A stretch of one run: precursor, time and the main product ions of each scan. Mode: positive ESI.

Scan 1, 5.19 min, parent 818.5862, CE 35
>60%:
89.0596 / 133.0861 / 449.4895 / 711.4561 / 772.5374
25-60%:
103.0388 / 126.1615 / 156.0860 / 166.1151 / 203.0078 / 219.2438 / 367.2067 / 533.3068 / 775.0063

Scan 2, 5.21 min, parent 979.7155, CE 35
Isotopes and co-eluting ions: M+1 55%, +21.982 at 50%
>60%:
558.3242
25-60%:
540.3160 / 961.7054 / 979.7123
5-25%:
113.8960 / 233.0580 / 337.1717 / 387.3805 / 456.2087 / 493.7387 / 512.3211 / 605.8499 / 675.2817 / 727.4282 / 799.7009 / 967.4777

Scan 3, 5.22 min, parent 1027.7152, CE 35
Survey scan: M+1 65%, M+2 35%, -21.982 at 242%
>60%:
984.6898
25-60%:
174.0006 / 191.8080 / 205.9963 / 215.9611 / 278.8752 / 296.7651 / 313.1043 / 341.2422 / 362.9468 / 370.7749 / 501.2677 / 653.0914
5-25%:
137.9403

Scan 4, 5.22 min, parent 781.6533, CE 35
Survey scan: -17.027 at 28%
>60%:
86.0965 / 736.5971
25-60%:
100.0270 / 132.8755 / 135.9031 / 153.9190 / 164.9913 / 232.1738 / 233.1762 / 237.7911 / 254.0324 / 296.0112 / 395.6505 / 409.4636 / 417.8953 / 506.4343 / 623.5112

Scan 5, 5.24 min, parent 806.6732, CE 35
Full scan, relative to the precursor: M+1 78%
>60%:
89.0596 / 133.0859 / 154.8755 / 221.9489 / 231.1696 / 324.0911 / 344.2571 / 540.2374
25-60%:
96.0229 / 109.1190 / 128.0621 / 149.8203

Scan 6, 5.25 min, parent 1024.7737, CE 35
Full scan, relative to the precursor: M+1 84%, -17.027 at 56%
>60%:
558.3254 / 559.3269 / 980.7196
25-60%:
962.7084
5-25%:
112.0755 / 116.8828 / 119.0757 / 254.7583 / 313.9844 / 460.4610 / 540.3170 / 541.3160 / 603.9457 / 861.7206

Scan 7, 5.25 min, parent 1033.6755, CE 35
>60%:
474.1086 / 493.4188 / 521.4105 / 539.4221 / 685.7983 / 702.4847 / 987.8763 / 1033.6801
25-60%:
122.1511 / 136.0756 / 159.0920 / 192.0061 / 252.2014 / 312.0171 / 465.4240 / 535.0837 / 779.1154 / 981.5603

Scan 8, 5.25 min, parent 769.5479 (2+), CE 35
>60%:
133.0859
25-60%:
173.4579 / 177.1121
5-25%:
173.4674 / 221.1385 / 309.1910 / 341.3423 / 385.3685 / 397.2444 / 761.5355 / 769.5471 / 916.5701 / 960.5931 / 1004.6190 / 1169.8527 / 1256.8987 / 1257.9075 / 1300.9213

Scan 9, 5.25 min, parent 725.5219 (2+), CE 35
>60%:
133.0859 / 173.4599 / 497.4359
25-60%:
177.1122
5-25%:
161.0596 / 199.1252 / 230.1534 / 283.1754 / 397.2442 / 473.4366 / 491.4450 / 613.4802 / 617.2059 / 781.7300 / 844.6314 / 1050.6609 / 1125.8524 / 1425.2378

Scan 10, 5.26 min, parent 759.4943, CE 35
>60%:
383.3337 / 759.4954
25-60%:
96.9660 / 121.0530 / 134.8840 / 287.9271 / 346.7440
5-25%:
86.1058

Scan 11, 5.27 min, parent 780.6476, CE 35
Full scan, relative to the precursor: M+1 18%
>60%:
86.0963 / 231.1704 / 735.5911
25-60%:
232.1740 / 476.4305 / 477.4330 / 504.4265 / 505.4276 / 622.5063 / 636.5226
5-25%:
87.0997 / 159.8220 / 184.0727 / 523.4363 / 604.4959 / 707.5965 / 730.4954 / 754.6452

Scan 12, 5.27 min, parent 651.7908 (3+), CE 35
>60%:
173.4624
5-25%:
177.1122 / 177.8714 / 220.7078 / 279.4054 / 294.9821 / 304.0504 / 336.7523 / 513.8807 / 543.5636 / 992.5114 / 1256.8990 / 1257.9058 / 1920.9169
<5%:
178.6159 / 222.5554

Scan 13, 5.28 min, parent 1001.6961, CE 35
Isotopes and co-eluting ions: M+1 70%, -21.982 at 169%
>60%:
1001.6980
5-25%:
957.6711
<5%:
100.0338 / 119.9843 / 125.8468 / 164.0700 / 224.8349 / 244.1138 / 286.9016 / 397.1379 / 456.3161 / 511.5144 / 564.8356 / 913.6462 / 929.6777 / 973.7050 / 983.6821

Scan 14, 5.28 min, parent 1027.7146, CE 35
>60%:
1027.7144
5-25%:
983.6873
<5%:
103.0089 / 157.9290 / 230.0185 / 245.7698 / 354.1735 / 411.4045 / 704.3792 / 757.9719 / 833.4031 / 939.6603

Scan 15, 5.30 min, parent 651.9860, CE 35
>60%:
89.0596
25-60%:
133.0859
5-25%:
223.0486 / 490.8356

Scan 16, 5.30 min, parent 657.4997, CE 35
>60%:
89.0597 / 133.0860
25-60%:
103.1375 / 132.0428 / 219.9196 / 475.3354 / 514.6572 / 520.2051 / 521.7251

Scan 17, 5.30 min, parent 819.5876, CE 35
>60%:
132.0863 / 146.0789 / 157.9161 / 158.1466 / 256.1283 / 294.2386 / 353.2450 / 538.4694 / 539.7380 / 587.4415
25-60%:
90.0817

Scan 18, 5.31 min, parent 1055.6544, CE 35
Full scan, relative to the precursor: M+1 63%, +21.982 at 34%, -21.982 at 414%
>60%:
1055.6554
5-25%:
724.4670 / 825.5263 / 871.5341 / 938.6129 / 984.6189
<5%:
101.9397 / 102.0034 / 118.8673 / 237.8644 / 487.2732 / 512.2932 / 543.3906 / 583.4296 / 678.4598 / 946.3847 / 969.1245

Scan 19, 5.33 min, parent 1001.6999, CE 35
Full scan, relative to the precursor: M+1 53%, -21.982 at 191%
>60%:
1001.6981
5-25%:
957.6728
<5%:
98.9942 / 105.9309 / 126.0677 / 136.0290 / 247.8459 / 322.7513 / 428.2461 / 549.7607 / 715.5837 / 813.7468 / 909.9407 / 973.6982 / 983.6826

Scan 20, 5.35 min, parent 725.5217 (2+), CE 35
>60%:
133.0858 / 173.4642
25-60%:
173.4547 / 177.1121 / 221.1384
5-25%:
131.0701 / 199.1253 / 221.6398 / 265.1646 / 265.6549 / 309.1914 / 341.3429 / 611.2111 / 718.0121 / 725.5192 / 930.8925 / 960.5945 / 1125.8209

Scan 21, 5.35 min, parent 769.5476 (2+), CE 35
>60%:
133.0858 / 177.1122 / 656.4985
25-60%:
147.3542 / 173.4566 / 173.4657 / 543.4129
5-25%:
147.3452 / 147.3640 / 147.3737 / 161.1169 / 221.1379 / 341.3416 / 430.3329 / 626.4853 / 761.0349 / 761.5395 / 916.5666

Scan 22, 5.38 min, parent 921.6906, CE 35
>60%:
921.6884
25-60%:
133.0859 / 149.8414 / 225.7551 / 413.2655 / 502.3670 / 798.2154

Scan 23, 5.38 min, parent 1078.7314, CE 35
>60%:
159.0914 / 684.4748 / 1005.6830 / 1033.6709
25-60%:
128.9377 / 136.0757 / 493.4167 / 521.4100 / 539.4186 / 571.2169 / 631.4562

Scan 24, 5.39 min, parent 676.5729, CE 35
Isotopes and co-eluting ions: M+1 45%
>60%:
184.0733
5-25%:
86.0964 / 124.9995 / 185.0769 / 423.4204 / 676.5640
<5%:
183.1083 / 243.9070

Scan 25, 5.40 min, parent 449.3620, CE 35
>60%:
449.3612
25-60%:
89.0597 / 133.0858
5-25%:
66.0221 / 99.0174 / 126.8746 / 327.0331

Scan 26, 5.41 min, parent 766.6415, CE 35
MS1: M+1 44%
>60%:
86.0963 / 245.1861
25-60%:
246.1893 / 450.4135 / 451.4173 / 479.4120 / 610.5068 / 695.5948 / 723.5911
5-25%:
87.0997 / 199.1802 / 247.1925 / 358.2713 / 449.4134 / 478.4090 / 497.4236 / 592.4948 / 609.5027

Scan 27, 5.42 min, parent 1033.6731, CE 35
>60%:
223.2775 / 275.9091 / 358.8795 / 426.6959 / 475.4074 / 578.1033 / 603.1343 / 737.4714 / 835.5546 / 1005.6830
25-60%:
101.0804 / 124.9844 / 233.8231

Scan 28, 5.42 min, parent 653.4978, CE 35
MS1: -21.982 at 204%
>60%:
653.4965
5-25%:
89.0595
<5%:
84.0949 / 89.0024 / 129.9630 / 142.0070 / 147.8190 / 171.0985 / 191.9051 / 241.8296

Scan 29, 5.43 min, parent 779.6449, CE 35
>60%:
86.0963 / 231.1702
25-60%:
89.0597 / 98.9956 / 102.9932 / 191.0323 / 355.1934 / 388.3776 / 390.0353 / 503.4582 / 677.3255 / 757.3561

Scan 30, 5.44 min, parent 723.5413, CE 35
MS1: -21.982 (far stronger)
>60%:
86.0970 / 540.4793 / 664.4740 / 723.5485
5-25%:
98.0677 / 100.9495 / 204.8573 / 245.1882 / 263.7934 / 297.8960 / 310.2928 / 484.7279 / 535.2787

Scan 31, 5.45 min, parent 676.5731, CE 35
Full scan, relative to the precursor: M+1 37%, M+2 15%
>60%:
94.0836 / 98.0526 / 156.9881 / 307.7878 / 333.7734 / 383.3318 / 472.2589 / 574.4435

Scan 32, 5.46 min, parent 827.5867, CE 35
>60%:
184.0733
25-60%:
290.8822 / 300.3191 / 383.0918 / 642.4500
5-25%:
103.9183 / 107.9432 / 120.8423 / 124.0453 / 133.0855 / 163.9335 / 234.0408 / 250.2033 / 307.8556 / 409.3385 / 543.2087

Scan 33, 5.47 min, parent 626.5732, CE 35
>60%:
89.0597
25-60%:
123.0059 / 133.0862 / 136.8251 / 206.9982 / 222.1409 / 283.2637 / 393.2188 / 456.2691 / 461.7681 / 495.9310 / 516.3865

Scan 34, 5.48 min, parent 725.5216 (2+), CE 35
>60%:
133.0858
25-60%:
173.4557 / 173.4654 / 177.1121 / 221.1384
5-25%:
134.0891 / 178.1161 / 186.7782 / 199.1259 / 221.6405 / 315.3181 / 341.3435 / 343.4263 / 353.2167 / 549.9094 / 585.1783 / 591.8704 / 717.5121

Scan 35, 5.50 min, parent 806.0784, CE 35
>60%:
89.0596 / 133.0859 / 231.1706
25-60%:
87.0438 / 95.0342 / 132.9156 / 138.0033 / 159.0395 / 161.1293 / 177.1128 / 193.8957 / 194.9969 / 499.9642

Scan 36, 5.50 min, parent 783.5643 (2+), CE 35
>60%:
173.4647 / 530.4581
25-60%:
173.4550 / 513.4550
5-25%:
133.0861 / 172.2060 / 298.7662 / 372.5042 / 512.4457 / 548.4682 / 569.7323 / 655.3917 / 720.4349 / 741.0142 / 746.9365 / 1217.8600 / 1522.0470 / 1530.5652

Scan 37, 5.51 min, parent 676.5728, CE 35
>60%:
89.0598 / 184.0735 / 676.5691
25-60%:
115.9710 / 156.8682 / 275.2756 / 422.2767 / 593.0263

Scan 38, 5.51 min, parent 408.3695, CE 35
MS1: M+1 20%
>60%:
89.0597 / 133.0862 / 195.1226 / 196.1261 / 392.3475
25-60%:
83.9412 / 86.0471 / 105.1041 / 300.1281

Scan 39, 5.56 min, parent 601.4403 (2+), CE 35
>60%:
603.4935
25-60%:
133.0859 / 584.4789
5-25%:
134.0891 / 144.0766 / 147.3384 / 147.3569 / 147.3667 / 147.3761 / 173.4558 / 173.4649 / 177.1126 / 236.3221 / 338.2790 / 542.4597 / 654.2823 / 674.2529 / 1103.2395

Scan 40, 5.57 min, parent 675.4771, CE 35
>60%:
184.0734
25-60%:
89.0596 / 133.0858 / 139.9403 / 249.7415 / 280.2221 / 370.9500 / 416.8369 / 430.8075 / 472.4767 / 560.2474 / 619.5341 / 656.8418

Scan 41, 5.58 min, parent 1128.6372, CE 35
>60%:
146.1561 / 172.9275 / 298.7423 / 302.9136 / 548.7999 / 578.6072

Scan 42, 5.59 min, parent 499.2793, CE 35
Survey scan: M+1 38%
>60%:
499.2785
5-25%:
274.0558 / 288.0714 / 471.2833
<5%:
89.0596 / 275.0635 / 289.0789 / 430.7927

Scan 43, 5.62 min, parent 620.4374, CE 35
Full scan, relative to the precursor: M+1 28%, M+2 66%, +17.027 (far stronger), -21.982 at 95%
>60%:
603.4101 / 620.4427
25-60%:
89.0595 / 121.0649 / 133.0860 / 227.2008 / 277.2162
5-25%:
83.9587 / 189.1313 / 233.1891 / 275.9735 / 288.2551 / 430.0850 / 482.2906 / 491.2841 / 504.1353 / 561.9293 / 599.2750

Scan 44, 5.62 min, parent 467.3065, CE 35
>60%:
467.3062
<5%:
74.9487 / 89.0594 / 103.0591 / 116.9016 / 125.9948 / 133.0860 / 215.7569 / 239.1484 / 271.0864 / 284.0941 / 285.1029 / 303.1939 / 387.3604 / 422.3563 / 452.3240

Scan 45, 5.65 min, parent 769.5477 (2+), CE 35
>60%:
173.4623
25-60%:
133.0858 / 177.1120 / 221.1385
5-25%:
133.0913 / 291.3698 / 305.5113 / 309.1911 / 351.0709 / 424.5216 / 530.4712 / 536.8963 / 554.4373 / 961.5968 / 1124.8173 / 1168.8287 / 1213.8793 / 1345.9564

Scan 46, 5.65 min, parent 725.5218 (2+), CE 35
>60%:
133.0858 / 173.4555 / 173.4650
25-60%:
177.1121
5-25%:
127.0674 / 128.1050 / 163.1181 / 221.1378 / 233.8206 / 271.3741 / 647.4093 / 717.5132 / 784.3871 / 786.8107

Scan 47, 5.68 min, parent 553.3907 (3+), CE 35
>60%:
553.3898
25-60%:
313.1808
5-25%:
173.4592
<5%:
141.1796 / 142.3009 / 150.3354 / 177.1123 / 178.8457 / 205.8721 / 221.1385 / 259.1650 / 417.0211 / 471.1838 / 712.7040 / 817.3999 / 929.4249 / 1365.0037 / 1388.9902

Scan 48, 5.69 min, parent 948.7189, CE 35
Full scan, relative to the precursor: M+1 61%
>60%:
133.0859
25-60%:
113.0867 / 114.8793 / 177.1121 / 581.4427

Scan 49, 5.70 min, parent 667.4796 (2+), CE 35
>60%:
173.4625
25-60%:
133.0858 / 177.1124
5-25%:
134.0891 / 146.5813 / 160.2617 / 161.1164 / 165.1222 / 175.0982 / 225.5989 / 324.3956 / 367.8772 / 525.0150 / 547.0363 / 675.0394 / 701.6325 / 971.6136 / 1142.8087

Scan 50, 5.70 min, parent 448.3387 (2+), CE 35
>60%:
173.4587
25-60%:
133.0857 / 340.2090
5-25%:
106.1757 / 108.4274 / 110.4536 / 162.8028 / 177.1116 / 188.6139 / 199.1254 / 206.4104 / 278.2133 / 340.4309 / 358.4747 / 411.0283 / 679.4131 / 801.3852 / 818.1209

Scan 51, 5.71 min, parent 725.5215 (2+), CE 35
>60%:
133.0858 / 173.4583
25-60%:
147.3597 / 173.4676 / 177.1121 / 184.0732
5-25%:
134.0893 / 147.3402 / 147.3487 / 147.3696 / 147.3781 / 199.1253 / 221.1387 / 754.5680 / 889.9941 / 988.9755 / 1259.7803 / 1405.5105

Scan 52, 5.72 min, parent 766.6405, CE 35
>60%:
86.0963 / 231.1704
25-60%:
463.4268 / 491.4225 / 622.5137 / 721.5841
5-25%:
159.0555 / 199.1806 / 227.1744 / 344.2549 / 478.4042 / 504.8416 / 608.4974 / 637.6283 / 693.5922

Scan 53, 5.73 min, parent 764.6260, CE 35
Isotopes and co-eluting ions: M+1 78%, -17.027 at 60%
>60%:
86.0963 / 231.1702 / 489.4428 / 517.4377
25-60%:
245.1861 / 634.5161 / 648.5322 / 719.6060 / 747.6010
5-25%:
111.8985 / 185.1656 / 199.1809 / 227.1763 / 344.2544 / 346.2683 / 404.3552 / 534.4632 / 535.4464

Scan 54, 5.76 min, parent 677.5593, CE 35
>60%:
184.0732
5-25%:
86.0964 / 124.9996 / 677.5662
<5%:
102.8634 / 196.2486 / 259.8231 / 307.2096 / 502.1860

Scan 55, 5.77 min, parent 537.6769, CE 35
>60%:
89.0595 / 144.9132 / 258.1749 / 406.1417
25-60%:
113.9863 / 148.1753 / 153.0462 / 181.8462 / 438.9474

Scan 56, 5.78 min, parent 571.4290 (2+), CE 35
>60%:
133.0857 / 173.4598
5-25%:
134.0889 / 164.1963 / 173.0127 / 177.1120 / 193.9515 / 221.6407 / 281.0328 / 301.1234 / 371.2294 / 372.2312 / 373.2342 / 428.7647 / 437.1365 / 555.4364 / 562.9084 / 573.3605

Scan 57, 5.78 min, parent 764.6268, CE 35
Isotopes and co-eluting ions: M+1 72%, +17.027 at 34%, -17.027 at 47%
>60%:
86.0963 / 231.1704 / 517.4380
25-60%:
489.4425 / 634.5164 / 648.5294 / 747.5955
5-25%:
86.9552 / 131.8636 / 135.0116 / 141.0371 / 144.9144 / 174.1259 / 187.0290 / 230.8032 / 291.1046 / 499.9231 / 719.6068

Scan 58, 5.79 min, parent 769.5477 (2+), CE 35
>60%:
133.0858 / 177.1121
25-60%:
173.4617 / 221.1384
5-25%:
199.1252 / 243.1519 / 283.1747 / 309.1916 / 341.3419 / 385.3683 / 397.2435 / 761.0317 / 761.5336 / 769.5557 / 1048.6472 / 1168.8461 / 1169.8503 / 1212.8733

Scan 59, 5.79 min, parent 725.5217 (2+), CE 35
>60%:
133.0858 / 173.4637
25-60%:
177.1120
5-25%:
127.0700 / 133.3844 / 134.0894 / 173.4540 / 179.9625 / 184.0734 / 199.9784 / 221.1378 / 243.8048 / 265.1642 / 342.3453 / 369.8437 / 727.0262 / 1093.7920 / 1126.8210

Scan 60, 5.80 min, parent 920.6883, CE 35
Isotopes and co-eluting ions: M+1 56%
>60%:
133.0858
25-60%:
124.1135 / 174.1499 / 202.2400 / 301.1750 / 376.9616 / 395.0866 / 628.2245 / 821.9256

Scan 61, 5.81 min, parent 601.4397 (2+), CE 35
>60%:
133.0858 / 173.4635
25-60%:
177.1121
5-25%:
134.0891 / 173.4544 / 188.4005 / 199.1253 / 212.7738 / 239.5591 / 247.9241 / 269.9171 / 287.0580 / 332.6561 / 343.5540 / 416.2566 / 603.4876 / 823.5931 / 991.5447

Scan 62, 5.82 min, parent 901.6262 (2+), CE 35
>60%:
173.4555 / 173.4650
5-25%:
147.8056 / 191.9163 / 244.2542 / 265.7653 / 376.0758 / 405.6821 / 429.9995 / 473.5588 / 484.6401 / 611.0360 / 871.4711 / 979.4345 / 1186.9081 / 1191.1086 / 1549.5081 / 1592.9985

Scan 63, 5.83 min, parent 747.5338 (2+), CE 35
>60%:
133.0858 / 173.4583
25-60%:
184.0729
5-25%:
131.5574 / 146.5651 / 148.3076 / 161.1161 / 163.8858 / 173.4676 / 177.1121 / 189.2358 / 234.3670 / 299.1857 / 341.3417 / 386.1870 / 731.5391 / 749.5378 / 1014.6889

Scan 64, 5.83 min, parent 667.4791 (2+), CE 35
>60%:
173.4603
25-60%:
133.0856
5-25%:
157.3948 / 175.0970 / 177.1118 / 195.3534 / 200.9502 / 210.2921 / 229.6510 / 259.1686 / 269.2849 / 290.2115 / 297.9559 / 346.4992 / 378.8487 / 436.0443 / 669.4188 / 815.9612

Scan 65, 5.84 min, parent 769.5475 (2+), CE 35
>60%:
133.0858 / 173.4619
25-60%:
177.1120 / 221.1385 / 545.4575
5-25%:
199.1252 / 341.3422 / 353.2177 / 385.3698 / 667.3530 / 769.5494 / 916.5710 / 1004.6187 / 1005.6227 / 1181.7302 / 1300.9437 / 1301.9304 / 1442.6458

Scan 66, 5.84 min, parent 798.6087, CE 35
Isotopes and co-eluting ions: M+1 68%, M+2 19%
>60%:
545.4567
5-25%:
167.0701 / 181.0493
<5%:
155.0698 / 181.0572 / 195.2237 / 214.0863 / 227.1616 / 281.9852 / 294.7496 / 557.1619 / 642.4966

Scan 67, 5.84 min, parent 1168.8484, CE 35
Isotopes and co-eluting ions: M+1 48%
>60%:
139.0007 / 143.9572 / 153.0319 / 162.8737 / 166.8000 / 168.1926 / 370.7115 / 872.6547 / 967.1298 / 1023.9749

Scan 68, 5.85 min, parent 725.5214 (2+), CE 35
>60%:
133.0857 / 173.4650
25-60%:
173.4547 / 177.1121
5-25%:
184.3882 / 197.7478 / 221.1383 / 241.7789 / 257.7482 / 264.2913 / 717.5095 / 751.3426 / 1125.8053

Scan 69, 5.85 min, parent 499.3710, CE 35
>60%:
499.3685
25-60%:
89.0596 / 165.0912
5-25%:
133.0856 / 206.2082 / 450.8051

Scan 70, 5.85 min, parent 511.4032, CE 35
>60%:
89.0597 / 133.0859
25-60%:
166.9150 / 171.8802 / 243.9635 / 263.1801

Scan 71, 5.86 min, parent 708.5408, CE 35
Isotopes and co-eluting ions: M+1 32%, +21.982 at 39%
>60%:
162.0773 / 708.5478
25-60%:
495.2704 / 663.4593
5-25%:
89.0604 / 96.0451 / 126.0558 / 133.0867 / 144.0667 / 227.2023 / 327.0798 / 383.1448 / 439.2077 / 551.3336 / 607.3972 / 690.5353
<5%:
98.0605 / 691.4674

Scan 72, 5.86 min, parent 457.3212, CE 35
>60%:
457.3216
5-25%:
218.0835 / 429.3284
<5%:
91.9550 / 108.0351 / 133.9671 / 146.9996 / 219.0914 / 232.0996 / 232.7854 / 257.9579 / 265.0840 / 361.7015

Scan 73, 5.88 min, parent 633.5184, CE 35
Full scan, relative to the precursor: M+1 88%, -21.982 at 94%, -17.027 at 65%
>60%:
633.5173
<5%:
187.0511 / 197.0535 / 269.0617 / 370.9792

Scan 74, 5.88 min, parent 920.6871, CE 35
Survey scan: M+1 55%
>60%:
173.4558 / 173.4655
5-25%:
101.3322 / 116.0512 / 117.6112 / 120.2274 / 133.0857 / 153.2748 / 159.5532 / 189.2626 / 200.1203 / 207.3014 / 211.2765 / 256.6149 / 274.4917

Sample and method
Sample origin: Homo sapiens
Mass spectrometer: Obitrap ID-X Tribrid
Decomposition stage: Skeletonised
Method: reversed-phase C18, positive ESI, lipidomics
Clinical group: deceased body donor
Material: tibial bone
Time: 834 days post-mortem
Data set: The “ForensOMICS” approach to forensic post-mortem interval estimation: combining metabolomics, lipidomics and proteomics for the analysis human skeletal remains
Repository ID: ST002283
